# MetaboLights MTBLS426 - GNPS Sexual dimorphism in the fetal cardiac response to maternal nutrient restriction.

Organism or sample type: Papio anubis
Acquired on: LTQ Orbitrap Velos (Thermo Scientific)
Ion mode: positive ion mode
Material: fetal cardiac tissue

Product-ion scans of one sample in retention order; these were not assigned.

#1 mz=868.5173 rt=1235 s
strong (>30%): 654.5228 371.2925 453.4620 216.1021 298.2249 499.4094 850.6854
medium (5-30%): 581.5779 821.5958 736.7224 571.5137 683.7142 808.7763 612.4301 838.7661 538.5235 324.2552 832.8887 825.4189
weak (<5%): 497.3734 481.5100 781.9302

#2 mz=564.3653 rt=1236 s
strong (>30%): 184.0284 423.3948
medium (5-30%): 547.4169 546.4644 504.4858
weak (<5%): 364.3905 324.2205

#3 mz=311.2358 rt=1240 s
strong (>30%): 293.2355
medium (5-30%): 279.3331 227.2220 283.2768 251.1837 255.1042 237.2333 151.1075 213.1609 294.0835 241.2349
weak (<5%): 199.1534 211.1856 275.3233 134.9668 209.2365 185.2090 215.1348 173.0865 161.0768

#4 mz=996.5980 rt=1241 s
strong (>30%): 581.4729 782.5590 864.6999
medium (5-30%): 298.1671 499.3720 216.1199 367.3469 699.6122
weak (<5%): 742.5471 808.6534 996.6069 821.6334

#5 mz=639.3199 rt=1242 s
strong (>30%): 611.3942
medium (5-30%): 583.3830 369.2628 183.9972 621.5187
weak (<5%): 433.2858

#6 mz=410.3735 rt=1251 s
strong (>30%): 350.3254 392.3474
medium (5-30%): 393.4320 351.2565 352.3154 369.2537
weak (<5%): 368.4286 148.0993 322.3591 336.3757

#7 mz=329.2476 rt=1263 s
strong (>30%): 311.2324 237.1637 255.2416
medium (5-30%): 252.9715 251.0866 293.1340 245.1602 269.2872 219.2567 247.1049 287.1075 283.2734 201.1681 177.1117 189.0558
weak (<5%): 312.1643 175.0860 261.2442 187.1483 167.0620 273.1741 149.0510

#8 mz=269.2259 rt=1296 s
strong (>30%): 251.2440 213.1698 237.2735 199.1228 171.0991 185.1393
medium (5-30%): 201.1372 227.2251 157.0522 187.1608 241.2931 233.2642 116.9501 149.1802 219.2476 139.1772 137.1164 145.0398 223.2557 131.0451 159.1776 177.2117

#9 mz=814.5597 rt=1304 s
strong (>30%): 796.6616 629.6707 778.6634
medium (5-30%): 753.6210 184.0937 500.3919
weak (<5%): 755.6711 754.7767 662.8969

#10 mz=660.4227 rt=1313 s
strong (>30%): 184.0443
medium (5-30%): 601.2643 642.5994 643.7314 519.5237 602.2205 557.3964
weak (<5%): 477.5843 605.2441 617.6559 574.4689 628.5045

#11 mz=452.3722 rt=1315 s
strong (>30%): 435.3926 434.3938 393.4402 392.8344 309.2686
medium (5-30%): 227.1899 389.3698 253.1514 269.1835 125.1216 311.2763 207.1791 337.3550 283.2698 407.3809 241.1063 123.0193 189.1660 193.1174 255.1252 175.1633 281.1614

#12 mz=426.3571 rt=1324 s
strong (>30%): 367.3008 265.2394
medium (5-30%): 297.2787 283.2043 269.1373 311.2387 247.2867 255.1603 241.0937 325.2155 368.4059 156.9986 408.4358
weak (<5%): 409.4062 163.1760 149.0366 181.1432 227.1221
